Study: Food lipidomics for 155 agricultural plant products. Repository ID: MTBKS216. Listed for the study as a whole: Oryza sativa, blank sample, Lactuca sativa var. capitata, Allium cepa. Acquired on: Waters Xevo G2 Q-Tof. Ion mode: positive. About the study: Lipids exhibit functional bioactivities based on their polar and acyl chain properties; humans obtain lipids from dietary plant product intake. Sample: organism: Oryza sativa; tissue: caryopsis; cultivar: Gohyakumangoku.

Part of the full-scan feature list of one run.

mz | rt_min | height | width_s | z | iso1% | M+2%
157.082 | 2.72 | 8.6e2 | 1 | - | - | -
246.173 | 2.72 | 7.6e2 | 4 | - | - | -
253.175 | 2.72 | 7.4e2 | 4 | - | - | -
155.107 | 2.72 | 1.3e3 | 18 | - | - | -
139.049 | 2.72 | 1.1e3 | 8 | - | - | -
197.115 | 2.72 | 1.1e3 | 1 | - | - | -
245.139 | 2.72 | 9.9e2 | 2 | - | - | -
167.108 | 2.72 | 9.7e2 | 4 | - | - | -
255.123 | 2.72 | 7.5e2 | 4 | - | - | -
251.180 | 2.73 | 1.1e3 | 7 | - | - | -
267.160 | 2.73 | 9.3e2 | 7 | - | - | -
229.104 | 2.73 | 8.5e2 | 4 | - | - | -
241.142 | 2.73 | 8.1e2 | 1 | - | - | -
469.343 | 2.73 | 7.8e2 | 4 | - | - | -
171.062 | 2.73 | 6.8e2 | 3 | - | - | -
288.182 | 2.73 | 1.2e3 | 3 | - | - | -
389.141 | 2.73 | 8.9e2 | 5 | - | - | -
139.076 | 2.73 | 7.9e2 | 11 | - | - | -
217.104 | 2.73 | 7.0e2 | 2 | - | - | -
185.117 | 2.74 | 1.5e3 | 6 | - | - | -
260.148 | 2.74 | 1.1e3 | 11 | - | - | -
153.091 | 2.74 | 8.1e2 | 11 | - | - | -
255.196 | 2.74 | 7.6e2 | 3 | - | - | -
114.091 | 2.74 | 7.0e2 | 6 | - | - | -
311.299 | 2.74 | 6.2e2 | 5 | - | - | -
157.086 | 2.74 | 1.2e3 | 17 | - | - | -
387.149 | 2.74 | 1.0e3 | 2 | - | - | -
193.144 | 2.74 | 8.5e2 | 3 | - | - | -
239.124 | 2.74 | 7.1e2 | 3 | - | - | -
253.145 | 2.74 | 5.9e2 | 5 | - | - | -
319.193 | 2.75 | 9.0e2 | 3 | - | - | -
271.157 | 2.75 | 7.6e2 | 5 | - | - | -
272.154 | 2.75 | 6.1e2 | 7 | - | - | -
303.229 | 2.75 | 1.6e3 | 2 | - | - | -
170.127 | 2.75 | 1.6e3 | 4 | - | - | -
256.229 | 2.75 | 9.6e2 | 3 | - | - | -
269.137 | 2.75 | 9.5e2 | 5 | - | - | -
199.099 | 2.75 | 9.2e2 | 3 | - | - | -
197.117 | 2.75 | 8.5e2 | 4 | - | - | -
257.138 | 2.75 | 6.0e2 | 9 | - | - | -
